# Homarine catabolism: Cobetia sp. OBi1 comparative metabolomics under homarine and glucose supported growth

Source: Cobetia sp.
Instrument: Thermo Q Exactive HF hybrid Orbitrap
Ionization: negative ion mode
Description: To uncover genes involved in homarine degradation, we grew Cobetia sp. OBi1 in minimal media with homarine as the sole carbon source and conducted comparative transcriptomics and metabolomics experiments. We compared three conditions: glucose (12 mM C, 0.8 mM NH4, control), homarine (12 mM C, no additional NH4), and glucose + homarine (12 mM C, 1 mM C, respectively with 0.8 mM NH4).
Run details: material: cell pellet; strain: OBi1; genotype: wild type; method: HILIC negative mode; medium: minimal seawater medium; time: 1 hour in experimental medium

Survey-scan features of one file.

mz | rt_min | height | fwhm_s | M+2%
61.008 | 15.01 | 3.0e4 | 13 | -
149.054 | 15.01 | 3.0e4 | 25 | -
216.909 | 15.03 | 2.2e5 | 7 | -
267.072 | 15.03 | 2.2e5 | 8 | -
214.080 | 15.03 | 2.0e5 | 37 | -
136.891 | 15.03 | 1.5e5 | 7 | -
80.916 | 15.03 | 1.1e5 | 7 | -
78.918 | 15.03 | 1.1e5 | 7 | -
132.029 | 15.03 | 8.2e4 | 12 | -
174.937 | 15.03 | 8.1e4 | 5 | -
98.963 | 15.03 | 6.1e4 | 12 | -
196.884 | 15.03 | 5.0e4 | 7 | -
93.019 | 15.03 | 4.9e4 | 19 | -
238.891 | 15.03 | 3.9e4 | 5 | -
125.899 | 15.05 | 9.2e4 | 21 | -
270.925 | 15.05 | 7.4e4 | 10 | -
208.934 | 15.05 | 4.6e4 | 11 | -
154.086 | 15.05 | 3.1e4 | 30 | -
127.014 | 15.05 | 2.9e4 | 46 | -
122.035 | 15.07 | 1.7e5 | 4 | -
227.048 | 15.07 | 3.6e4 | 15 | -
212.131 | 15.10 | 6.4e4 | 70 | -
118.950 | 15.10 | 3.9e4 | 75 | -
98.966 | 15.12 | 2.4e5 | 5 | -
74.993 | 15.12 | 1.7e5 | 48 | -
122.035 | 15.12 | 1.6e5 | 8 | -
246.929 | 15.12 | 3.2e4 | 24 | -
96.976 | 15.14 | 3.0e5 | 11 | -
61.008 | 15.14 | 4.1e4 | 19 | -
212.016 | 15.15 | 5.3e4 | 8 | -
128.009 | 15.15 | 2.9e4 | 39 | -
215.082 | 15.15 | 2.9e4 | 20 | -
221.154 | 15.17 | 2.9e4 | 52 | -
212.019 | 15.19 | 5.7e4 | 43 | -
139.974 | 15.19 | 3.3e4 | 32 | -
178.933 | 15.19 | 3.1e4 | 25 | -
78.972 | 15.19 | 3.1e4 | 28 | -
96.976 | 15.21 | 2.8e5 | 11 | -
61.009 | 15.21 | 4.8e4 | 13 | -
273.002 | 15.21 | 3.2e4 | 14 | -
